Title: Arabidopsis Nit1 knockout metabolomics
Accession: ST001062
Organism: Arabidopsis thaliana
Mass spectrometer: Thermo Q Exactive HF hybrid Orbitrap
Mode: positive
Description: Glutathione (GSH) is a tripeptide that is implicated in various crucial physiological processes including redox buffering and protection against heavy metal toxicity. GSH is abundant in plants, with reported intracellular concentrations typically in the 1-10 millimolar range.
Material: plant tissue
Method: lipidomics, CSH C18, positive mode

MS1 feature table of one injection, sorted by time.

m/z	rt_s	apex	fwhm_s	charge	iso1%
292.2638	34	2.1e6	2	1	19
193.1589	34	1.6e6	3	1	14
175.1484	34	9.2e5	3	-	-
215.0524	34	4.3e5	2	-	-
272.2335	34	4.2e5	3	-	-
187.1265	34	4.4e5	2	-	-
321.2033	34	1.7e6	2	-	-
272.0543	34	1.1e6	2	-	-
130.1592	35	2.9e6	11	-	-
256.0802	35	1.4e6	2	-	-
293.1092	35	9.3e5	2	-	-
170.1000	35	8.9e5	2	-	-
378.2126	35	6.3e5	2	-	-
340.2485	35	5.0e5	3	-	-
291.1957	35	1.8e6	2	1	20
337.1987	35	1.5e6	2	-	-
237.0694	35	6.0e5	2	-	-
336.2535	35	4.5e5	2	-	-
272.2223	36	1.4e6	2	-	-
181.1224	36	1.3e6	2	1	14
214.1020	36	1.0e6	86	-	-
254.2116	36	6.3e5	2	-	-
199.1330	36	5.2e5	2	-	-
255.1593	36	9.1e5	3	1	11
272.1860	36	7.9e5	2	-	-
192.1385	36	6.1e5	2	-	-
367.2749	36	4.6e5	1	-	-
364.2697	37	5.5e5	3	-	-
300.2172	37	4.7e5	2	-	-
325.2852	37	1.1e6	2	-	-
343.2957	37	9.8e5	2	-	-
229.0685	37	7.0e5	2	-	-
415.2117	38	6.8e5	2	1	21
460.2700	38	5.0e5	2	-	-
340.2485	39	3.6e6	2	1	17
327.0083	39	1.5e6	2	-	-
329.0054	39	1.4e6	2	-	-
368.2799	39	1.3e6	2	1	24
244.1699	39	7.6e5	2	-	-
345.2040	39	5.9e5	2	-	-
158.1540	39	5.2e5	2	-	-
331.0024	39	4.3e5	2	-	-
275.2008	39	2.9e6	2	1	18
232.1083	39	1.7e6	2	-	-
257.1902	39	1.4e6	2	1	21
312.3010	39	4.7e5	2	-	-
216.1383	39	4.5e5	2	-	-
1049.8271	40	3.8e6	2	1	5
149.0235	40	3.0e6	5	-	-
1048.8250	40	2.3e6	2	-	-
294.2279	40	5.4e5	2	-	-
200.1436	40	4.5e5	2	-	-
1052.8310	40	7.5e5	2	2	64
1052.5791	40	6.8e5	2	2	101
453.1678	41	1.4e6	2	1	27
437.1938	41	1.3e6	2	1	30
271.1695	41	1.1e6	2	1	20
271.1444	41	8.8e5	2	-	-
502.3167	41	8.7e5	1	1	30
281.1386	41	6.0e5	2	-	-
459.2493	41	5.7e5	1	-	-
172.1697	41	9.6e5	2	-	-
301.2852	41	5.5e5	3	-	-
256.2274	42	1.6e6	4	1	15
387.1935	42	1.5e6	2	-	-
209.1540	42	5.1e5	2	-	-
275.2007	42	5.0e5	2	-	-
382.2955	43	4.9e5	3	1	33
363.2622	43	1.7e6	1	-	-
428.3851	43	1.6e6	1	-	-
254.2117	43	7.9e5	2	-	-
244.2063	43	5.6e5	2	-	-
343.2271	44	8.3e5	3	1	29
420.2748	44	6.5e5	2	1	20
214.2523	45	2.3e6	2	1	17
509.2727	45	1.7e6	2	-	-
504.3172	45	8.1e5	2	-	-
357.1476	45	6.7e5	2	1	24
372.2748	45	6.4e5	2	-	-
227.2009	45	5.2e5	2	-	-
337.2365	45	4.5e5	3	-	-
230.2481	45	1.3e6	1	-	-
348.3265	45	1.1e6	1	-	-
424.3274	45	9.7e5	1	-	-
181.1224	45	9.3e5	2	1	8
1045.3277	45	8.8e5	2	2	70
332.2798	45	7.3e5	2	-	-
1045.0768	45	7.1e5	2	2	106
313.2376	45	6.8e5	2	-	-
358.2955	45	6.5e5	1	-	-
383.2586	45	6.0e5	2	-	-
295.2271	45	5.9e5	2	-	-
292.2274	45	5.9e5	1	-	-
293.2115	45	5.7e5	2	-	-
365.2480	45	5.5e5	3	-	-
376.3061	45	5.4e5	1	-	-
219.1745	45	5.1e5	2	-	-
690.4351	45	5.1e5	1	1	49
276.1991	45	5.0e5	2	-	-
245.1174	45	4.9e5	2	-	-
360.3113	45	4.8e5	2	-	-
149.0235	46	2.7e6	4	-	-
350.2546	46	9.5e5	5	1	19
141.0005	47	3.0e6	17	-	-
331.2172	48	5.0e5	6	-	-
233.1119	51	5.1e5	7	1	11
221.1174	52	4.9e5	4	-	-
599.4101	53	1.3e6	4	1	46
279.1018	53	4.8e5	3	1	18
322.2379	53	4.7e5	4	1	19
391.2635	53	4.5e5	5	1	31
255.1780	53	4.4e5	5	1	20
518.3248	54	1.0e6	6	1	30
287.2008	57	5.1e5	3	1	21
316.2848	57	8.2e5	6	1	23
327.2321	57	7.3e5	4	1	27
163.1330	58	1.2e6	5	-	-
316.2275	58	4.8e5	3	1	24
339.2510	58	4.3e5	6	1	23
371.1629	59	5.2e5	9	1	23
304.3001	59	5.1e5	4	1	20
200.2010	59	1.3e6	4	1	11
294.2066	59	1.1e6	3	1	17
308.2562	60	3.1e6	3	1	18
268.2637	60	2.8e6	4	1	20
267.1858	60	2.4e6	7	1	10
294.2640	60	4.3e5	3	-	-
177.0911	62	1.1e6	3	1	17
422.3743	62	9.4e5	4	1	28
316.1546	62	5.9e5	3	1	23
321.1101	62	5.8e5	3	-	-
344.1858	62	5.7e5	3	1	24
520.3402	63	2.9e6	3	1	27
267.1725	63	1.3e6	3	1	13
367.2458	63	7.5e5	3	1	15
540.4110	63	4.5e5	3	1	24
163.1329	64	1.3e6	7	-	-
383.2583	64	1.7e6	3	1	25
271.2270	65	7.5e5	5	1	19
478.2931	65	6.1e5	3	1	25
286.2379	66	6.2e5	3	-	-
335.1256	67	2.3e6	2	1	21
351.0997	67	5.0e5	2	-	-
358.2015	67	4.2e6	2	1	22
599.4101	67	2.5e6	7	1	44
340.2826	67	4.7e5	3	1	15
318.3005	68	2.2e6	3	1	19
537.3041	68	5.2e5	3	1	33
520.3402	68	3.2e6	3	1	26
268.1939	69	2.4e6	3	-	-
184.0997	69	8.7e5	3	1	12
466.2932	69	7.1e5	3	1	28
362.2540	69	5.8e5	3	1	20
478.2932	70	4.9e5	3	1	25
397.2931	71	6.2e5	7	1	26
141.0005	71	3.0e6	48	-	-
399.2510	72	9.4e5	3	1	19
121.0286	72	4.2e5	3	-	-
579.2933	73	3.0e6	2	1	33
409.2740	73	2.4e6	3	1	25
317.1151	73	2.2e6	3	1	15
366.2641	73	1.9e6	3	1	20
323.1970	73	4.9e5	3	-	-
209.0809	73	4.4e5	3	-	-
674.4402	73	2.5e6	4	1	35
247.2270	74	8.7e5	3	-	-
308.2796	74	9.4e5	4	1	24
312.2534	74	6.5e5	3	-	-
291.2533	74	6.2e5	3	1	18
264.2534	74	4.6e5	3	-	-
383.2584	74	5.9e5	3	1	26
356.2784	74	4.8e5	3	1	25
418.3530	75	3.3e6	3	1	27
488.2752	75	3.1e6	3	1	25
390.3217	75	2.3e6	4	1	24
355.2846	75	2.0e6	4	1	16
373.2951	75	1.6e6	4	1	26
510.2573	75	1.3e6	3	1	24
411.2511	75	5.4e5	3	1	35
372.3475	78	7.2e5	4	1	25
394.3296	78	5.9e5	4	1	23
485.2902	79	6.2e5	3	1	38
502.3167	79	1.3e6	3	1	32
1045.3278	79	4.2e6	5	2	73
1045.0771	79	3.6e6	5	2	103
1044.8268	79	1.5e6	5	-	-
530.3483	79	7.7e5	3	1	39
690.4350	79	5.2e5	3	1	48
663.3723	79	4.6e5	8	1	35
163.1330	80	1.3e6	16	-	-
1048.8315	81	9.5e5	4	2	89
1048.5810	81	8.5e5	3	2	109
496.3402	83	4.0e6	3	1	26
149.0235	84	4.4e6	4	-	-
409.2740	84	2.1e6	3	1	29
672.4239	84	9.3e5	6	1	35
522.3561	84	5.8e5	2	1	31
302.3056	84	5.5e5	3	1	22
395.2772	85	4.0e6	3	1	23
390.3217	85	1.6e6	3	1	24
